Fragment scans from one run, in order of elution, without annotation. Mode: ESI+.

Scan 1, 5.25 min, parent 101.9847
56.9655   100
70.0131   14
79.0184   52
88.0236   23

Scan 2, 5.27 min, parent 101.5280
56.9655   100
59.0610   2
61.0078   1
70.0131   17
79.0183   50
88.0235   17
97.9916   1

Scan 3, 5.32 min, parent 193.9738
56.9654   3
58.0658   24
71.0586   2
107.0493   18
135.0439   100
151.0625   5
152.9483   2
166.0859   4
170.9575   2
176.0704   2
179.0938   3
182.1062   1

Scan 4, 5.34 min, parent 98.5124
56.9655   100
70.0659   1
71.0019   2

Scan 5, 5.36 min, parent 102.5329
56.9655   100
70.0132   11
79.0183   38
88.0235   21

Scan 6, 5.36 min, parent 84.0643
56.0502   100
57.0705   4
70.9528   8
70.9564   5

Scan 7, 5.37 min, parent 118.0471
55.0550   15
58.0658   73
59.0736   71
72.0813   100

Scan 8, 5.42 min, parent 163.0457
56.9654   1
79.0545   1
80.9455   5
84.9601   4
93.0701   1
98.9561   1
105.0337   7
107.0859   2
116.9663   9
122.0192   6
138.0341   8
139.9820   19
140.0297   100
163.0457   50

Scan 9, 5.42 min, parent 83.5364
51.0138   19
56.0501   100

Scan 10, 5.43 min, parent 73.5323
56.0502   100
57.0341   63
57.0455   12
60.7205   11
65.5254   10
68.0979   14
70.3583   72

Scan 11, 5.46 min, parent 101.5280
56.9655   100
59.0610   3
61.0077   1
70.0131   17
79.0183   51
88.0235   17
97.9916   2

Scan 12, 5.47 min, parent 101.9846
56.9655   100
70.0130   13
79.0183   47
88.0235   27

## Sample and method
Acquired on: Q Exactive Plus
State: NC
Setting: city: Rural Hall
Extract: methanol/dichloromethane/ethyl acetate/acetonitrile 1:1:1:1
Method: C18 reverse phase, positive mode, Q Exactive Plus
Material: backyard soil
Project: Universtiy of Oklahoma USA soils 2019
